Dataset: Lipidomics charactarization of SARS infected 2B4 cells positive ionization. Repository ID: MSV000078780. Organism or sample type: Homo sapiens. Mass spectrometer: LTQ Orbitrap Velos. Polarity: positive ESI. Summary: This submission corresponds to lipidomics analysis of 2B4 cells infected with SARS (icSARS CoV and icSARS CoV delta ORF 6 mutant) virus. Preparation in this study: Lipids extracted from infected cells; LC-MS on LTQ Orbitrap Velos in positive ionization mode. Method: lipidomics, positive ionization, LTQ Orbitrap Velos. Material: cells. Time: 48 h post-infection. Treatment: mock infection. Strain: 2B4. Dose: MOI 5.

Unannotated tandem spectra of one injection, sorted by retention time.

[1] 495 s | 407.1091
strong (>30%): 325.0046 389.1441
medium (5-30%): 337.2588 347.2081 361.2530 371.2227 390.2083
weak (<5%): 198.9200 242.9500 259.1648 260.1258 273.1733 281.0500 293.1597 295.1415 326.0118 333.1836 343.1558 351.1952 362.7494 365.1907 375.1953 379.1424

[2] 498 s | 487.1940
strong (>30%): 119.0343 469.1727
medium (5-30%): 251.1151 367.1772 381.3756 441.2210 443.1359 470.1821
weak (<5%): 199.0638 229.1583 303.2766 349.1702 351.1693 371.3246 373.1614 414.1859 415.3131 417.3129 425.2188 427.1969 431.2742 451.3889 455.1429 457.2042 478.0936 478.7992

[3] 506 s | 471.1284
strong (>30%): 441.2797 453.2110 471.1253
medium (5-30%): 119.0782 357.1443 371.2756 401.2560 411.2303 415.2227 425.2713 427.2528 454.2788 462.0107 462.8434
weak (<5%): 221.1386 283.1032 333.2288 337.1571 345.1834 369.2502 397.2481 409.1759 413.1487 435.2978 436.3135 439.2706 443.2563 455.8463

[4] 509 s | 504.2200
strong (>30%): 487.2216
medium (5-30%): 385.1388 431.2668 469.2544 486.2421 495.5848
weak (<5%): 280.9671 282.0838 363.2740 410.2680 411.1939 422.1309 429.3304 444.2184 445.3766 448.2750 460.3264 474.3299 476.3392 485.3276

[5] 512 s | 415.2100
strong (>30%): 119.0438
medium (5-30%): 126.9896 277.0432 295.0760 397.1853
weak (<5%): 91.1260 117.0789 133.0042 247.0312 259.0537 279.1720 398.2583

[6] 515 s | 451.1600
strong (>30%): 387.1643 395.0809 433.1384
medium (5-30%): 394.0997 434.1202
weak (<5%): 331.1230 377.0927 396.0658

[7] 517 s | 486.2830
strong (>30%): 352.1475 468.1634 469.2112
medium (5-30%): 207.1353 238.1920 263.1774 301.3428 318.1305 336.1388 357.1747 372.2866 397.3588 399.1950 404.1469 413.2094 416.1982 426.3070 430.1676 440.2721 441.8672 450.1623 451.1928 456.4651 470.1526 472.2487 477.0634 477.9356 481.4283

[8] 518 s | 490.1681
strong (>30%): 413.1055 431.2083 472.1895 473.1850
medium (5-30%): 119.0289 267.2400 295.1293 340.1526 396.1709 414.2529 417.1769 427.2169 430.2638 434.2189 444.1804 445.3971 446.3350 447.3090 448.8688 455.2251 460.1430 471.0388 473.8377 481.4466 490.1672
weak (<5%): 265.1520 395.2327 429.3402

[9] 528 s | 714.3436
strong (>30%): 697.3454
medium (5-30%): 563.3287 679.2383 696.3300
weak (<5%): 546.4755 577.3668 616.4798 670.5538

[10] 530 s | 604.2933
strong (>30%): 513.1987 569.2540 587.2504
medium (5-30%): 265.2532 469.2395 485.2628 525.2306 531.1994 543.2697 586.2593
weak (<5%): 319.2459 341.3826 375.1375 467.2243 487.3053 561.2791

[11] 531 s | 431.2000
strong (>30%): 119.0531 413.2203
medium (5-30%): 135.0090 158.9344 223.1103 251.1098 267.1106 279.0946 280.0962 281.1069 293.0823 311.1444 318.9714 320.1737 320.9184 343.1048 401.2102
weak (<5%): 117.0330 120.0706 127.0132 133.0003 249.0956 263.1113 295.1071 297.1254 395.1313 412.2734 414.2071

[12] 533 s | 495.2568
strong (>30%): 395.2270 477.2324
medium (5-30%): 221.0771 277.1125 347.2880 377.2804 478.1589
weak (<5%): 201.0165 203.0797 219.0519 271.0034 327.1710 439.1915 453.8738 495.2602

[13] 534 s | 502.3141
strong (>30%): 361.3555 472.2165 484.2614 485.2518
medium (5-30%): 409.2005 415.1957 417.1866 426.2256 429.2213 439.3163 441.3542 442.2259 456.1217 457.2839 458.3364 459.1725 466.0699 467.1807 486.1621 493.0829 493.8826
weak (<5%): 210.2277 369.1061 383.3456 425.1771 471.5612 474.3823 492.2763

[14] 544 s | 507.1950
strong (>30%): 427.1453 489.3908 490.1931
medium (5-30%): 451.1928 461.3235 472.2259 477.2479 488.5675 498.8668
weak (<5%): 224.9550 409.1985 445.2655 447.3246 463.2350 471.2841 475.3831 478.3223 479.2663 491.0419 497.9313

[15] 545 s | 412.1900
strong (>30%): 227.0368 395.1430
medium (5-30%): 209.0607 394.4009
weak (<5%): 133.0876 134.0189 244.0813

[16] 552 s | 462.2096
strong (>30%): 444.2398 445.1776
medium (5-30%): 427.2796
weak (<5%): 279.1548 311.1904 380.0717 406.2249 416.3692 418.2648 426.3503 431.2937 453.1646 453.9350

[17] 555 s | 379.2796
strong (>30%): 265.1324 309.1606 361.1868
medium (5-30%): 233.1823 303.1926 333.2131 344.2271 349.3051 362.2181
weak (<5%): 266.0790 279.1687 286.1069 323.1047 326.1915 327.2899 343.2070 351.2242

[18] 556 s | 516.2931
strong (>30%): 460.2097 498.2364 499.1382
medium (5-30%): 355.2080 375.2110 405.2010 423.1688 429.1704 459.2413 470.2323 472.1667 473.1563 480.4312 481.2608 486.2575 488.2856 497.3505 499.9065 507.0975 507.7946
weak (<5%): 191.1473 310.1440 422.1312 439.2967 456.2293 462.9879 471.2139 502.2429

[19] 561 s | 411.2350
strong (>30%): 133.0288 210.1537 237.0559 293.1505 317.0989 355.1643 393.2234
medium (5-30%): 111.0155 119.0331 196.1248 202.1271 211.0324 215.0642 216.1576 221.0751 227.1550 243.0429 261.1002 265.1435 267.1553 275.1315 277.1554 305.1003 337.1108 363.2027 365.2069 394.2711
weak (<5%): 197.1588

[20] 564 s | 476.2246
strong (>30%): 459.1761
medium (5-30%): 119.0460 135.0152 238.0106 265.0616 382.1490 399.1814 420.2255 430.2093 441.1901 458.2465
weak (<5%): 133.0020 216.0432 249.1206 253.0291 267.1605 279.1029 281.1733 311.1282 324.1199 339.1227 364.1980 412.1865 413.2338 419.2666

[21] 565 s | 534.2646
strong (>30%): 325.2561 499.2640 516.3486 517.2730
medium (5-30%): 221.1450 227.1270 337.1513 481.3161 498.4261 515.2773 525.2103
weak (<5%): 210.2098 400.2251 409.2626 428.1884 440.1725 447.2173 449.2783 474.2415 475.2115 478.3222 488.3500 489.3914 490.3052 491.2165 504.3408 506.2194 526.1362

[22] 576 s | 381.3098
strong (>30%): 346.2523 363.2758 364.2205
medium (5-30%): 311.2015 328.2420 329.2284 347.1999
weak (<5%): 220.1279 364.8209

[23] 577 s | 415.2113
strong (>30%): 119.0301 397.2076
medium (5-30%): 126.9411 133.0058 203.0572 277.0759 279.0683 295.0586 313.1254
weak (<5%): 91.0408 194.9884 221.1153 223.1096 247.1023 259.0945 321.0237 326.9345 345.0453 369.1822 379.2199 386.9302 398.1396

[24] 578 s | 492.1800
strong (>30%): 474.2557 475.2432 483.4221
medium (5-30%): 119.0025 214.1591 235.1053 279.1041 297.1553 358.0811 397.9387 415.1967 429.2523 432.2448 436.2691 446.3000 448.2426 457.2216 473.3187 476.1070
weak (<5%): 135.0574 150.9771 281.1865 298.2668 314.1771 357.2339 434.3426 456.4349 462.2439

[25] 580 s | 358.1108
strong (>30%): 295.0862 312.0989 340.0910
medium (5-30%): 149.0084 235.1079 269.0875 277.0792 294.0533 341.1275
weak (<5%): 110.9965 128.9974 133.0485 147.0233 191.0807 193.9986 213.1302 247.0147 311.1494 313.2322 322.1272 323.1598 339.1659 342.0392

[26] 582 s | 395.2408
strong (>30%): 221.0519 277.1289 339.1411
medium (5-30%): 201.0179 203.0580 295.1400 347.1880 377.1953
weak (<5%): 83.0487 84.9988 101.0105 175.1293 239.1499 261.0900 321.1368 349.2407 365.2706 378.1808

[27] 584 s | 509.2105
strong (>30%): 381.1437 491.2328 492.1555
medium (5-30%): 300.0994 382.2356 411.2979 424.1831 453.1641 463.1690 473.2862 474.1530 481.2927
weak (<5%): 293.0456 297.1526 341.1785 409.2398 415.1490 421.1740 422.2350 429.1568 435.2287 449.2292 465.2437 477.2047 479.1875 490.3145 492.7966 500.7180

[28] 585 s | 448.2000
strong (>30%): 430.2046 431.1797
medium (5-30%): 235.0592 297.0658 377.2917 391.1521 392.1470 393.1248 402.1577 412.2473 413.1622 420.2723 429.3561 432.0969 439.3114 448.1983
weak (<5%): 298.1176 299.1541 309.0380 354.1875 357.2386 373.1746 374.1887 388.1249 404.2367 405.1549 419.0203 440.2679

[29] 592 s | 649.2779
strong (>30%): 512.1929 530.1821 558.1718 576.1628 614.2684 632.3300
medium (5-30%): 420.1502 514.2202 532.2133 588.3299 630.5590 631.3849
weak (<5%): 339.1765 355.1508 458.2642 464.3864 476.2880 531.4064 555.1933 570.2828 589.3386 593.3183 603.0833 605.4835 607.3159 613.2982 619.3508 619.9560

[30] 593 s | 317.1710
strong (>30%): 299.1364
medium (5-30%): 261.0856 271.1495 279.1747 289.1420
weak (<5%): 197.1691 211.0172 257.1338 273.1092 275.0908 281.1323 298.1754 300.1131

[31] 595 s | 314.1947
strong (>30%): 296.1914 297.2165
medium (5-30%): 195.1008 241.1346 258.0890 268.2348 278.1886 279.2252 286.2069
weak (<5%): 149.0124 206.1213 240.0831 252.2501 253.1942 270.1657 271.2239 272.1133 304.3753 311.2335

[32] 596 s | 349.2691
strong (>30%): 235.1530 279.1639 331.1516
medium (5-30%): 303.1732 305.1763 317.1001 321.1656 332.1800
weak (<5%): 197.0861 233.0708 255.1255 289.1372 293.1261 307.1504 313.2028

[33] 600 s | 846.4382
strong (>30%): 415.2338 432.2600
medium (5-30%): 586.6711 615.3333 619.5333 661.6921 674.6683 811.4321 828.6137
weak (<5%): 279.1437 281.1636 397.1703 433.1774 558.3625 563.5698 564.3582 590.3493 627.4354 647.3853 664.9644 700.4784 709.4383 730.3031 745.6606 755.5132 790.3728 819.7180 829.5283

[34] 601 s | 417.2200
strong (>30%): 119.0615 120.0421
medium (5-30%): 121.0220 127.0058 133.0173 279.0742 295.0782 296.0816 297.0874 399.2061
weak (<5%): 91.0360 127.9730 128.9943 134.0251 249.1078 277.1198 278.0727 280.1480 281.1668

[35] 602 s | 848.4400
strong (>30%): 649.5056 663.5967 747.5831 813.2397 830.4564 831.4249 839.2276
medium (5-30%): 222.0253 416.1631 417.1206 433.3605 439.1714 588.6652 627.7438 713.4817 715.2905 725.5331 729.4373 750.6329 757.4173 763.2310 767.2992 768.7849 785.4259 788.4044 793.4580 804.4289 829.5714

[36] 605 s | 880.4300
strong (>30%): 665.2271 845.3978 862.4480
medium (5-30%): 450.3027 620.4149 665.8510 695.6789 711.4261 793.5688 817.7302 827.4630 863.4027
weak (<5%): 357.2833 653.2094 679.4162 719.5247 720.4106 745.3363 766.5152 774.4464 775.6117 782.6833 789.8582 804.4442 818.5416 820.4695 834.3469 843.4310

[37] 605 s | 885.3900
strong (>30%): 453.1683 454.1683 455.1632 625.5224
medium (5-30%): 282.9642 603.6541 867.3212 868.5397
weak (<5%): 341.2495 601.2977 623.5626 624.5681 643.4982 700.5621 825.3488 841.5813 850.4888

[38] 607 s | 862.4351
strong (>30%): 677.6264 695.4197 827.4265 844.4583 845.3889
medium (5-30%): 283.0705 576.0679 578.4476 602.5697 651.5773 659.5050 663.6028 761.5827 775.5571 799.3289 801.4522 806.3962 809.6178 816.4472 818.5137 819.4723 826.6515 852.6992
weak (<5%): 485.3356 646.8634 757.6697 764.5191 800.5006

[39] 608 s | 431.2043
strong (>30%): 135.0169 297.0961 413.1840
medium (5-30%): 119.0557 279.0889 280.0790 281.0939
weak (<5%): 133.0076 297.9347 311.1846 414.2741

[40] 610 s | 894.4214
strong (>30%): 611.6547 612.5380 859.4973 876.4976 877.4960 894.4145
medium (5-30%): 283.0532 561.3136 571.5305 572.2500 633.5469 634.6411 651.4940 709.6274 759.4097 760.4119 793.4111 794.5887 807.6704 833.9419 838.4408 841.5702 848.4141 849.6114 850.4759 851.3533 858.7598 871.5396

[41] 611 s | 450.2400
strong (>30%): 433.2040
medium (5-30%): 383.0647 383.6907 394.1791 415.2784 432.3005
weak (<5%): 298.1588 299.1370 316.1203 380.2394 404.2162 414.4005 431.2295 441.2606

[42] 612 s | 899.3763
strong (>30%): 453.2120 469.2010 639.5842 881.3874 882.3729
medium (5-30%): 275.0877 283.0932 487.2946 489.1737 582.1895 601.2344 603.4973 607.2449 689.0029 713.9636 714.5899 748.5004 749.2428 805.4060 811.5327 812.5620 829.3445 837.5596 839.6821 855.5428 863.4543 864.5661 871.4823

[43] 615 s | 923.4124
strong (>30%): 663.5776 905.4412 906.5195
medium (5-30%): 297.0265 298.9543 453.2477 495.1591 609.4598 625.5900 641.2253 649.6863 726.5095 738.5197 773.3678 789.5728 807.6595 808.4550 809.3859 813.5289 841.8763 863.6224 865.4951 870.4800 877.4742 879.4460 880.4741 888.4941 907.3751

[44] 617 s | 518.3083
strong (>30%): 483.2984 500.3273 501.2177
medium (5-30%): 442.2587 462.2707 472.3661 474.2795 501.9991 509.5701 518.3029
weak (<5%): 297.2235 377.2887 424.2960 430.2434 431.2598 443.3097 445.3155 455.3247 458.2422 459.3258 461.3022 465.2867 475.2938 482.2240 483.9609 488.3075 489.4420 499.2939

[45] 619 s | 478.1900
strong (>30%): 119.0310 120.0307 432.1982 460.1891 461.1920
medium (5-30%): 121.0966 132.9818 223.1167 251.0843 252.1689 253.0898 267.1718 268.0940 269.0801 279.0812 280.0978 281.1602 328.2001 344.1029 357.0517 358.0753 415.1907 422.1414 430.2850 443.2200 461.8352 469.7568
weak (<5%): 134.0172

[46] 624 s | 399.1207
strong (>30%): 119.0513 249.0860 299.1624 381.2278
medium (5-30%): 133.0224 187.1120 195.1519 213.0553 219.0797 285.1189 297.1377 329.1372 343.1590 353.2351 363.2056 371.2129 382.1830
weak (<5%): 199.0367 255.2471 283.1671 284.1008 293.1886 328.1961 339.2864 355.2720 357.1717 369.2357 380.3666

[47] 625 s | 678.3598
strong (>30%): 661.4532
medium (5-30%): 184.0235 493.2939 643.3889 660.4603
weak (<5%): 291.3220 573.4807 617.5311 662.4246

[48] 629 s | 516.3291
strong (>30%): 498.1860 499.2386
medium (5-30%): 375.2473 415.1878 470.2932 481.2611 486.3382
weak (<5%): 138.0702 293.1648 321.2467 373.1837 382.1949 416.3228 436.3488 440.2742 455.3221 456.2996 459.2493 460.1856 471.3427 472.2871 473.2695 499.9531 507.0100

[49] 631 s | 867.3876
strong (>30%): 437.1671 453.1755
medium (5-30%): 849.4311 850.6136
weak (<5%): 585.6733 731.4380 753.0317 807.5867 823.5703 832.4749 837.6382

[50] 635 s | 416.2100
strong (>30%): 119.0616 120.0487
medium (5-30%): 126.9898 133.0090 278.1059 295.0898 296.0875
weak (<5%): 91.0520 127.9736 134.0618 151.0289 247.0813 248.0570 277.0918 279.1669 280.1095 398.2044

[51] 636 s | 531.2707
strong (>30%): 119.0475 133.0055 235.1115 243.0583 307.0796 397.1806 411.1424
medium (5-30%): 217.0425 237.1244 247.0857 261.0606 279.0746
weak (<5%): 151.0140 157.0790 187.0333 199.0785 205.0374 229.0762 245.0763 253.0859 277.0809 295.1297 411.7831 513.2844
